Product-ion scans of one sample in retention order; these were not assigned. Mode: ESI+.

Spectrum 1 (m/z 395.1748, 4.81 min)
TOP (70-100%) at m/z 98.0966.
HIGH (30-70%) at m/z 311.1168.
MID (10-30%) at m/z 63.9745 182.1537.
LOW (0-10%) at m/z 57.0705 85.0653 99.0997 183.1572 195.0994 293.1058 312.1201 395.1751.

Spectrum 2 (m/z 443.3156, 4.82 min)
TOP (70-100%) at m/z 397.3099.
MID (10-30%) at m/z 289.2157 398.3127 443.3157.
LOW (0-10%) at m/z 67.0547 83.0858 93.0699 95.0857 107.0858 109.1015 119.0856 121.1012 123.1170 125.0965 135.1166 137.0952 149.1320 159.1162 161.1322 175.1117 189.1632 201.1635 243.1741 275.2012 355.2635 361.2899 369.2777 379.2978.

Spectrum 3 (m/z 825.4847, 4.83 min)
TOP (70-100%) at m/z 825.4838.
HIGH (30-70%) at m/z 504.2789.
MID (10-30%) at m/z 559.3206 587.3162 618.3579 631.3783 797.4894.
LOW (0-10%) at m/z 63.8962 63.9000 309.1913 341.3433 358.2112 381.2101 394.2434 458.2755 490.3005 505.2831 547.3237 585.3586 588.3198 613.3690 614.3718 619.3632 632.3827 698.4152 712.4352 781.5004 798.4923.

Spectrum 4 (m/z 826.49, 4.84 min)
TOP (70-100%) at m/z 504.2798 826.4877.
HIGH (30-70%) at m/z 63.9278 505.2822 618.3588.
MID (10-30%) at m/z 559.3203 587.3156 619.3637 631.3773 797.4922 798.4954.
LOW (0-10%) at m/z 78.0602 381.2101 394.2466 399.9296 409.2392 531.3032 560.3288 588.3205 613.3700 614.3696 632.3829 698.4200 714.4250 742.4562 782.5031.

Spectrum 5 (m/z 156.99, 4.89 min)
TOP (70-100%) at m/z 115.9641.
HIGH (30-70%) at m/z 125.0025.
MID (10-30%) at m/z 74.9380 92.9483 106.9921 133.9745.
LOW (0-10%) at m/z 53.9398 72.9376 78.9974 83.0857 97.0079 110.0714 113.9638 114.9661 116.9728 126.9553 133.9502 156.9905.

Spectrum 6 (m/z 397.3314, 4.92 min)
TOP (70-100%) at m/z 81.0703 95.0858.
HIGH (30-70%) at m/z 57.0705 67.0547 69.0704 71.0860 85.1015 93.0701 107.0856 109.1012 121.1012 135.1166.
MID (10-30%) at m/z 55.0548 63.9142 79.0546 83.0858 97.0650 97.1014 105.0699 119.0854 123.1169 133.1009 139.1116 147.1165 149.1320 197.1897 211.2052 361.3097.

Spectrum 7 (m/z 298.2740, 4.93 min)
TOP (70-100%) at m/z 280.2631.
HIGH (30-70%) at m/z 67.0547 69.0705 81.0703 83.0858 95.0858 109.1013 250.2519.
MID (10-30%) at m/z 55.0548 56.0500 79.0548 82.0654 91.0542 93.0702 97.1014 105.0702 107.0857 119.0856 121.1011 262.2522.
LOW (0-10%) at m/z 57.0705 58.0294 60.0449 68.0499 85.1013 123.1163 133.1009 135.1165.

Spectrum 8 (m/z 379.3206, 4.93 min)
TOP (70-100%) at m/z 81.0703 95.0858.
HIGH (30-70%) at m/z 57.0705 63.9697 67.0548 69.0704 71.0859 83.0859 93.0701 107.0858 109.1013 121.1011 135.1169.
MID (10-30%) at m/z 55.0550 79.0546 85.1014 91.0546 97.0652 97.1013 105.0698 119.0854 123.1168 131.0854 133.1008 139.1119 147.1167 149.1326 361.3096.

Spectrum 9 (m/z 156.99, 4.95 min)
TOP (70-100%) at m/z 115.9641.
HIGH (30-70%) at m/z 74.9380 125.0024.
MID (10-30%) at m/z 92.9484 106.9921 133.9745.
LOW (0-10%) at m/z 53.9398 72.9377 73.9380 78.9974 97.0079 110.0714 113.9636 114.9657 116.9717 126.9554 144.9658 156.9903.

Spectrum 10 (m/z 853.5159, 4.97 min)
TOP (70-100%) at m/z 853.5144.
HIGH (30-70%) at m/z 532.3105.
MID (10-30%) at m/z 587.3499 646.3891 825.5197.
LOW (0-10%) at m/z 60.0125 79.0696 112.0014 157.8140 181.0657 381.2941 460.2899 533.3147 588.3463 615.3498 659.4093 726.4577 826.5232.

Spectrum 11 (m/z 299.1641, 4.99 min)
TOP (70-100%) at m/z 173.0958 199.1114.
MID (10-30%) at m/z 147.0804 184.0880 187.1114 211.1111 223.1115 227.1064 253.1584 263.1421 268.2630.
LOW (0-10%) at m/z 57.0340 69.0702 81.0702 145.1011 158.0726 161.0959 171.1166 174.0999 185.0955 197.0956 198.1037 200.1162 224.1182 225.1274 239.1419 248.1185 281.1533.

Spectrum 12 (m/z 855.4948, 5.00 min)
TOP (70-100%) at m/z 561.3354 855.4932.
HIGH (30-70%) at m/z 460.2888 513.2665.
MID (10-30%) at m/z 337.2209 504.3153 543.3240 562.3414 612.3365.
LOW (0-10%) at m/z 84.0810 184.0153 198.0828 224.0915 238.1530 458.8078 461.2940 514.2716 544.3304 587.3174 613.3406 658.3384 672.4011 684.3998 712.8840 725.8035 797.4829.

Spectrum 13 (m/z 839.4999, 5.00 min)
TOP (70-100%) at m/z 839.4988.
HIGH (30-70%) at m/z 518.2944.
MID (10-30%) at m/z 573.3384 601.3318 632.3743 645.3937 811.5037.
LOW (0-10%) at m/z 296.1571 309.1906 395.2263 408.2574 423.2584 455.2627 472.2923 504.3166 519.2986 522.3275 561.3382 574.3380 585.3379 602.3358 627.3870 633.3777 712.4363 713.4365 728.4323 741.4183 812.5038.

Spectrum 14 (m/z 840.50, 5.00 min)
TOP (70-100%) at m/z 840.5015.
HIGH (30-70%) at m/z 518.2946.
MID (10-30%) at m/z 519.2976 573.3363 601.3314 632.3735 633.3771 645.3928 712.4372 811.5040 812.5056.
LOW (0-10%) at m/z 100.1124 296.1573 309.1902 372.2271 395.2270 408.2582 472.2868 473.2878 574.3421 585.3381 602.3327 627.3887 628.3904 646.3971 713.4410 741.4259 813.5099.

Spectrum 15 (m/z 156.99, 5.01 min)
TOP (70-100%) at m/z 115.9642.
HIGH (30-70%) at m/z 74.9380 125.0025.
MID (10-30%) at m/z 92.9484 106.9921 133.9745.
LOW (0-10%) at m/z 53.9398 72.9376 78.9975 97.0078 110.0716 113.9640 114.9660 116.9727 126.9553 133.9506 156.9909.

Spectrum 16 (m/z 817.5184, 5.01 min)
TOP (70-100%) at m/z 100.1123.
MID (10-30%) at m/z 256.1653 308.1965 407.2654.
LOW (0-10%) at m/z 58.0657 84.0811 100.0397 101.1155 128.1069 129.0658 156.1018 157.1333 210.1464 225.1229 309.1997 335.2064 336.1913 383.2651 408.2686 435.2571 436.2568.

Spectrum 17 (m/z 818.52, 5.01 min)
TOP (70-100%) at m/z 100.1123.
MID (10-30%) at m/z 256.1653 308.1965.
LOW (0-10%) at m/z 58.0658 84.0810 100.0397 101.1155 128.1070 129.0658 156.1017 225.1231 257.1682 309.1995 335.2081 336.1907 337.1944 383.2648 407.2654 408.2687 435.2570 436.2580.

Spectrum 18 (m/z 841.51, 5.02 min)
TOP (70-100%) at m/z 841.5056.
HIGH (30-70%) at m/z 518.2953 519.2978 812.5084.
MID (10-30%) at m/z 520.3002 574.3403 602.3354 632.3746 633.3772 634.3791 646.3966 713.4401 813.5103.
LOW (0-10%) at m/z 296.1572 309.1886 395.2272 473.2916 573.3373 575.3419 586.3369 601.3279 603.3347 628.3869 629.3928 645.3969 647.4047 712.4411 714.4440.

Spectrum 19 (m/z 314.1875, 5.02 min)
TOP (70-100%) at m/z 241.1584.
HIGH (30-70%) at m/z 199.1115.
MID (10-30%) at m/z 185.0958 213.1271 214.1348 242.1628 268.2628.
LOW (0-10%) at m/z 64.0338 69.0703 147.0800 160.0882 171.0802 173.0956 186.1023 187.1120 197.0959 200.1168 212.1201 218.8682 225.1268 226.1345 227.1072 227.1427 239.1429 242.1299 253.1586 281.1523 314.1873.

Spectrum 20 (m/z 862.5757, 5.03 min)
TOP (70-100%) at m/z 100.1124.
MID (10-30%) at m/z 256.1655 407.2659.
LOW (0-10%) at m/z 84.0807 100.0398 101.1157 128.1071 129.0658 156.1021 210.1480 225.1233 227.1757 228.1710 257.1672 308.1964 309.2003 335.2086 336.1914 383.2653 408.2683 435.2588 436.2585 464.2462 535.3230 562.3604.

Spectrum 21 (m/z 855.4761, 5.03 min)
TOP (70-100%) at m/z 855.4760.
MID (10-30%) at m/z 534.2689 661.3668 827.4768.
LOW (0-10%) at m/z 64.0325 64.0362 72.9332 83.9995 127.8699 162.1370 337.2235 460.2893 513.2687 535.2739 561.0889 561.3347 617.3098 649.3560 660.3409 662.3828 705.2643 728.4076 772.4355 828.4775.

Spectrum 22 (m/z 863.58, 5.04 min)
TOP (70-100%) at m/z 100.1125.
MID (10-30%) at m/z 256.1658 407.2664.
LOW (0-10%) at m/z 84.0814 100.0399 101.1158 128.1072 129.0661 156.1024 210.1485 225.1236 257.1685 260.1752 308.1970 309.2013 335.2085 336.1913 383.2651 408.2681 435.2594 436.2612 464.2531.

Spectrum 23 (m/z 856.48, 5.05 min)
TOP (70-100%) at m/z 856.4775.
HIGH (30-70%) at m/z 63.9658.
MID (10-30%) at m/z 63.9618 534.2663 661.3654 827.4818 828.4669.
LOW (0-10%) at m/z 63.9686 92.0352 94.0844 132.8329 134.9157 140.9075 219.7678 229.0261 343.8721 629.1765 649.3549 662.3702 715.1488 729.4180.

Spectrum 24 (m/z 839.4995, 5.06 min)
TOP (70-100%) at m/z 839.4999.
HIGH (30-70%) at m/z 518.2949.
MID (10-30%) at m/z 601.3322 632.3737 645.3934 811.5046.
LOW (0-10%) at m/z 296.1583 309.1885 408.2545 429.7469 472.2882 498.8980 519.2990 522.3294 544.3087 550.8781 573.3376 602.3290 627.3847 633.3793 646.3998 712.4372 713.4394 728.4286 809.3807 812.5097.

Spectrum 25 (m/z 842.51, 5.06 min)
TOP (70-100%) at m/z 842.5080.
HIGH (30-70%) at m/z 519.2980 520.3012 634.3788 813.5110.
MID (10-30%) at m/z 518.2945 574.3378 575.3439 602.3329 603.3348 629.3927 633.3776 646.3931 647.4009 714.4432 814.5112.
LOW (0-10%) at m/z 100.1126 208.1341 309.1911 373.2295 374.2311 521.3032 604.3439 632.3749 635.3821 648.4050 713.4407 715.4457.

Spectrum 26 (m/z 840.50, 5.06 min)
TOP (70-100%) at m/z 840.5023.
HIGH (30-70%) at m/z 63.9602 518.2942.
MID (10-30%) at m/z 519.2975 573.3336 601.3299 632.3740 633.3723 645.3863 712.4322 713.4332 811.5015 812.5075.
LOW (0-10%) at m/z 60.0107 63.9638 115.0890 159.8671 309.1899 395.2278 472.2876 574.3423 602.3381 646.4003 674.4904 770.3958 813.5164.

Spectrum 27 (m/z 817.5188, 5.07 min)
TOP (70-100%) at m/z 100.1124.
MID (10-30%) at m/z 256.1655 308.1967 407.2656.
LOW (0-10%) at m/z 72.0448 84.0808 101.1155 128.1071 129.0660 156.1020 225.1233 228.1700 309.2007 335.2079 336.1911 383.2651 408.2681 435.2563 436.2561 464.2497.

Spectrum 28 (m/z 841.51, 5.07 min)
TOP (70-100%) at m/z 841.5055.
HIGH (30-70%) at m/z 518.2948 519.2977 633.3771 812.5091.
MID (10-30%) at m/z 64.0868 520.3004 574.3378 602.3333 634.3806 646.3976 713.4410 813.5110.
LOW (0-10%) at m/z 296.1584 309.1902 396.2318 409.2617 573.3340 575.3445 601.3293 603.3383 627.3841 628.3865 629.3882 632.3773 645.3964 647.3995 714.4442.

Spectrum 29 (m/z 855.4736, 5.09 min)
TOP (70-100%) at m/z 855.4739.
HIGH (30-70%) at m/z 63.9620.
MID (10-30%) at m/z 534.2667 661.3644 827.4727.
LOW (0-10%) at m/z 70.0245 177.1576 374.3916 386.1685 535.1752 617.3040 643.3464 728.4061 828.4653.

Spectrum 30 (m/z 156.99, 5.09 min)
TOP (70-100%) at m/z 115.9642.
MID (10-30%) at m/z 74.9380 92.9485 106.9922 125.0026 133.9746.
LOW (0-10%) at m/z 53.9398 72.9376 78.9975 97.0079 110.0715 113.9639 114.9656 116.9604 116.9717 126.9555 133.9511 156.9905.

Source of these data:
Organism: Euphorbiaceae
Mass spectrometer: Q-Exactive Plus
Preparation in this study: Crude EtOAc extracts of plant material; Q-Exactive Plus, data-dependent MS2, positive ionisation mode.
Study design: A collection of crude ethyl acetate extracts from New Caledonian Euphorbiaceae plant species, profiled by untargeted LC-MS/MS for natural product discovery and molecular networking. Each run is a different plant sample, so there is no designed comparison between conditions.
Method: Q-Exactive Plus, ddMS2, positive mode
Material: plant crude extract
Extract: ethyl acetate
Setting: New Caledonia
Study: New Caledonian Euphorbiaceae part1
Tags: euphorbiaceae, new-caledonia
Repository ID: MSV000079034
